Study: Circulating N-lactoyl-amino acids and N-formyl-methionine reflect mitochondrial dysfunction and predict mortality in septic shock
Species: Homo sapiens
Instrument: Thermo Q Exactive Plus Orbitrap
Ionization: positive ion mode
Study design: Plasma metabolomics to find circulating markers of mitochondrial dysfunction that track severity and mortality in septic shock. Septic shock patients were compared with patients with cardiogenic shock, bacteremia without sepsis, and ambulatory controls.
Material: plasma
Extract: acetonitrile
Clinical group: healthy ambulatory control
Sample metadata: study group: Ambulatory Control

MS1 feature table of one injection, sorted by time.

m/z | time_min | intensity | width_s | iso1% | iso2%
177.066 | 2.34 | 3.7e5 | 13 | 13 | 10
578.392 | 2.34 | 3.6e5 | 11 | 33 | -
508.340 | 2.34 | 3.5e5 | 23 | - | -
558.295 | 2.34 | 2.0e5 | 12 | 24 | -
124.083 | 2.34 | 1.6e5 | 28 | - | -
528.309 | 2.34 | 1.5e5 | 12 | - | -
510.392 | 2.34 | 1.4e5 | 24 | - | -
318.254 | 2.34 | 1.1e5 | 26 | - | -
108.044 | 2.34 | 9.6e4 | 12 | - | -
532.337 | 2.34 | 7.6e4 | 20 | - | -
977.654 | 2.34 | 6.1e4 | 16 | - | -
110.184 | 2.34 | 5.5e4 | 14 | - | -
241.093 | 2.34 | 5.0e4 | 13 | - | -
832.583 | 2.34 | 4.7e4 | 12 | - | -
94.065 | 2.34 | 4.7e4 | 24 | - | -
440.337 | 2.34 | 4.3e4 | 20 | - | -
659.289 | 2.34 | 4.0e4 | 10 | - | -
600.281 | 2.34 | 3.9e4 | 12 | - | -
389.309 | 2.34 | 3.8e4 | 30 | - | -
300.134 | 2.34 | 3.6e4 | 10 | - | -
816.620 | 2.34 | 3.5e4 | 8 | - | -
110.295 | 2.34 | 3.1e4 | 7 | - | -
328.248 | 2.36 | 7.7e5 | 30 | 21 | -
154.050 | 2.36 | 6.6e5 | 12 | - | -
118.086 | 2.36 | 5.3e5 | 34 | - | -
80.049 | 2.36 | 5.2e5 | 12 | - | -
503.295 | 2.36 | 4.1e5 | 24 | - | -
218.150 | 2.36 | 1.8e5 | 11 | - | -
338.232 | 2.36 | 1.4e5 | 23 | - | -
127.086 | 2.36 | 1.2e5 | 13 | - | -
279.170 | 2.36 | 9.6e4 | 16 | - | -
765.986 | 2.36 | 6.5e4 | 7 | 93 | -
191.021 | 2.36 | 5.3e4 | 11 | - | -
309.206 | 2.36 | 4.5e4 | 19 | - | -
162.055 | 2.36 | 4.0e4 | 24 | - | -
235.173 | 2.36 | 4.0e4 | 9 | - | -
201.139 | 2.36 | 3.8e4 | 11 | - | -
187.126 | 2.36 | 3.5e4 | 20 | - | -
989.654 | 2.38 | 1.3e5 | 17 | 65 | -
496.704 | 2.38 | 7.4e4 | 11 | - | -
124.076 | 2.38 | 7.2e4 | 11 | - | -
530.322 | 2.38 | 5.0e4 | 10 | - | -
175.048 | 2.40 | 5.2e5 | 13 | 9 | -
540.364 | 2.40 | 1.7e5 | 16 | 30 | -
259.176 | 2.40 | 9.5e4 | 11 | - | -
552.377 | 2.40 | 8.7e4 | 11 | 38 | -
492.308 | 2.40 | 6.8e4 | 19 | - | -
327.216 | 2.40 | 6.2e4 | 20 | - | -
416.316 | 2.40 | 5.8e4 | 23 | 39 | -
403.280 | 2.40 | 4.7e4 | 7 | - | -
89.071 | 2.40 | 4.2e4 | 65 | - | -
482.360 | 2.42 | 9.3e5 | 24 | 30 | -
480.308 | 2.42 | 8.3e5 | 24 | 28 | -
269.194 | 2.42 | 1.4e5 | 16 | - | -
412.305 | 2.42 | 1.2e5 | 28 | 34 | -
470.315 | 2.42 | 1.1e5 | 16 | - | -
362.253 | 2.42 | 1.1e5 | 18 | - | -
384.274 | 2.42 | 9.1e4 | 27 | - | -
303.236 | 2.42 | 8.0e4 | 23 | - | -
151.061 | 2.42 | 7.2e4 | 13 | - | -
147.076 | 2.42 | 6.6e4 | 6 | - | -
337.142 | 2.42 | 6.0e4 | 11 | - | -
538.350 | 2.42 | 4.5e4 | 14 | - | -
548.275 | 2.42 | 4.5e4 | 11 | - | -
137.046 | 2.42 | 4.5e4 | 10 | - | -
276.199 | 2.42 | 4.1e4 | 15 | - | -
902.814 | 2.42 | 4.0e4 | 7 | - | -
138.066 | 2.42 | 3.9e4 | 76 | - | -
159.113 | 2.42 | 3.7e4 | 52 | - | -
194.081 | 2.42 | 3.5e4 | 12 | - | -
95.060 | 2.42 | 3.4e4 | 20 | - | -
381.204 | 2.42 | 3.3e4 | 7 | - | -
603.298 | 2.42 | 3.2e4 | 11 | - | -
339.235 | 2.42 | 3.2e4 | 10 | - | -
454.292 | 2.44 | 7.3e5 | 26 | 30 | -
516.306 | 2.44 | 2.8e5 | 13 | 28 | -
386.290 | 2.44 | 2.6e5 | 33 | 25 | -
504.307 | 2.44 | 2.1e5 | 13 | - | -
388.305 | 2.44 | 1.9e5 | 22 | - | -
129.066 | 2.44 | 1.7e5 | 9 | - | -
104.992 | 2.44 | 1.1e5 | 18 | - | -
134.081 | 2.44 | 1.1e5 | 6 | - | -
524.275 | 2.44 | 1.0e5 | 11 | - | -
476.275 | 2.44 | 9.5e4 | 17 | - | -
274.183 | 2.44 | 8.1e4 | 15 | - | -
182.078 | 2.44 | 7.7e4 | 13 | - | -
95.024 | 2.44 | 7.7e4 | 10 | - | -
416.336 | 2.44 | 7.3e4 | 29 | - | -
168.065 | 2.44 | 7.0e4 | 10 | - | -
532.280 | 2.44 | 6.9e4 | 10 | - | -
112.050 | 2.44 | 6.6e4 | 12 | - | -
452.277 | 2.44 | 6.2e4 | 22 | - | -
106.086 | 2.44 | 5.7e4 | 7 | - | -
491.293 | 2.44 | 5.1e4 | 15 | - | -
336.216 | 2.44 | 5.0e4 | 24 | - | -
146.980 | 2.44 | 3.3e4 | 11 | - | -
356.115 | 2.44 | 3.3e4 | 15 | - | -
576.280 | 2.44 | 3.2e4 | 5 | - | -
251.077 | 2.44 | 3.2e4 | 9 | - | -
293.035 | 2.46 | 3.8e5 | 15 | 10 | 36
109.032 | 2.46 | 9.9e4 | 6 | - | -
223.105 | 2.46 | 5.3e4 | 14 | - | -
145.097 | 2.46 | 4.9e4 | 11 | - | -
171.087 | 2.46 | 4.1e4 | 10 | - | -
150.055 | 2.46 | 3.8e4 | 15 | - | -
506.264 | 2.48 | 7.1e4 | 10 | - | -
129.102 | 2.48 | 4.5e4 | 11 | - | -
318.181 | 2.48 | 3.2e4 | 23 | - | -
490.290 | 2.50 | 1.9e5 | 14 | - | -
500.275 | 2.50 | 1.1e5 | 15 | - | -
213.079 | 2.50 | 6.8e4 | 14 | - | -
314.213 | 2.50 | 3.2e4 | 13 | - | -
172.040 | 2.57 | 7.6e5 | 4 | - | -
96.044 | 2.57 | 7.4e5 | 13 | 7 | -
167.079 | 2.57 | 1.4e5 | 10 | - | -
367.209 | 2.57 | 6.4e4 | 26 | - | -
85.028 | 2.57 | 5.6e4 | 5 | - | -
312.217 | 2.59 | 5.4e5 | 23 | 19 | -
302.232 | 2.59 | 4.2e5 | 23 | - | -
804.551 | 2.59 | 4.1e4 | 51 | 48 | -
562.347 | 2.59 | 3.3e4 | 19 | - | -
102.066 | 2.61 | 4.0e5 | 10 | 4 | -
330.227 | 2.61 | 6.2e4 | 24 | - | -
265.116 | 2.61 | 4.2e4 | 41 | - | -
234.043 | 2.61 | 4.1e4 | 13 | - | -
86.060 | 2.63 | 4.9e5 | 14 | 5 | -
150.058 | 2.63 | 3.4e5 | 11 | - | -
191.017 | 2.63 | 1.8e5 | 10 | - | -
188.014 | 2.63 | 9.3e4 | 11 | - | -
113.071 | 2.63 | 6.6e4 | 19 | - | -
140.068 | 2.63 | 6.4e4 | 17 | - | -
550.290 | 2.63 | 5.5e4 | 33 | 29 | -
356.243 | 2.63 | 4.8e4 | 38 | - | -
248.168 | 2.63 | 4.7e4 | 22 | - | -
199.082 | 2.65 | 1.4e5 | 14 | 9 | -
221.064 | 2.65 | 5.1e4 | 13 | - | -
208.111 | 2.65 | 4.6e4 | 13 | - | -
123.941 | 2.65 | 3.5e4 | 32 | - | -
116.071 | 2.67 | 5.4e5 | 9 | 6 | -
291.253 | 2.67 | 5.3e4 | 17 | - | -
90.037 | 2.67 | 4.1e4 | 13 | - | -
139.050 | 2.67 | 3.6e4 | 10 | - | -
167.093 | 2.69 | 2.7e5 | 14 | 9 | -
105.037 | 2.69 | 8.2e4 | 15 | - | -
267.077 | 2.69 | 6.6e4 | 14 | - | -
144.927 | 2.69 | 6.1e4 | 20 | - | -
211.119 | 2.69 | 5.1e4 | 13 | - | -
158.081 | 2.74 | 5.7e4 | 14 | - | -
142.061 | 2.76 | 1.3e5 | 13 | - | -
128.953 | 2.76 | 1.1e5 | 32 | - | -
204.134 | 2.78 | 5.6e4 | 12 | - | -
245.095 | 2.78 | 5.0e4 | 11 | - | -
146.081 | 2.80 | 2.7e5 | 12 | 8 | -
199.108 | 2.80 | 1.2e5 | 14 | 11 | -
235.119 | 2.80 | 6.0e4 | 13 | - | -
189.055 | 2.80 | 3.2e4 | 10 | - | -
512.334 | 2.82 | 7.8e5 | 28 | 28 | 5
128.082 | 2.82 | 4.2e5 | 9 | 5 | -
107.967 | 2.82 | 1.1e5 | 34 | - | -
137.046 | 2.82 | 5.9e4 | 13 | - | -
271.165 | 2.82 | 5.3e4 | 32 | - | -
284.062 | 2.82 | 5.3e4 | 27 | - | -
154.097 | 2.82 | 5.2e4 | 13 | - | -
212.103 | 2.82 | 4.9e4 | 12 | - | -
300.217 | 2.84 | 5.1e5 | 22 | 17 | -
114.091 | 2.84 | 4.4e5 | 10 | - | -
88.076 | 2.84 | 3.5e5 | 49 | - | -
450.321 | 2.84 | 1.9e5 | 37 | - | -
432.310 | 2.84 | 1.8e5 | 37 | - | -
358.258 | 2.84 | 1.3e5 | 32 | 22 | -
414.300 | 2.84 | 1.1e5 | 36 | - | -
85.028 | 2.84 | 9.0e4 | 22 | - | -
198.062 | 2.84 | 8.7e4 | 11 | - | -
167.074 | 2.84 | 5.4e4 | 10 | - | -
132.987 | 2.86 | 9.8e4 | 18 | - | -
135.997 | 2.86 | 9.4e4 | 18 | - | -
425.069 | 2.89 | 4.5e4 | 18 | - | -
290.230 | 2.89 | 3.3e4 | 20 | - | -
140.082 | 2.91 | 2.1e5 | 14 | - | -
360.274 | 2.91 | 1.9e5 | 27 | 23 | -
403.087 | 2.91 | 3.6e4 | 17 | - | -
224.029 | 2.93 | 3.6e5 | 20 | - | -
240.003 | 2.93 | 1.0e5 | 19 | - | -
309.007 | 2.93 | 4.7e4 | 18 | - | -
174.055 | 2.93 | 3.9e4 | 20 | - | -
534.316 | 2.95 | 2.0e5 | 29 | 28 | -
479.229 | 2.95 | 1.4e5 | 20 | 34 | -
281.105 | 2.95 | 7.3e4 | 12 | - | -
319.069 | 2.95 | 5.9e4 | 15 | - | -
433.314 | 2.95 | 5.5e4 | 37 | - | -
100.039 | 2.95 | 4.8e4 | 24 | - | -
108.056 | 2.95 | 3.5e4 | 23 | - | -
303.095 | 2.99 | 3.8e5 | 15 | 15 | -
472.303 | 2.99 | 1.2e5 | 33 | 28 | -
166.072 | 2.99 | 8.8e4 | 12 | - | -
215.070 | 2.99 | 7.6e4 | 9 | - | -
156.015 | 2.99 | 6.9e4 | 12 | - | -
451.324 | 2.99 | 5.7e4 | 37 | - | -
605.236 | 2.99 | 4.3e4 | 17 | 37 | -
386.124 | 2.99 | 4.1e4 | 20 | - | -
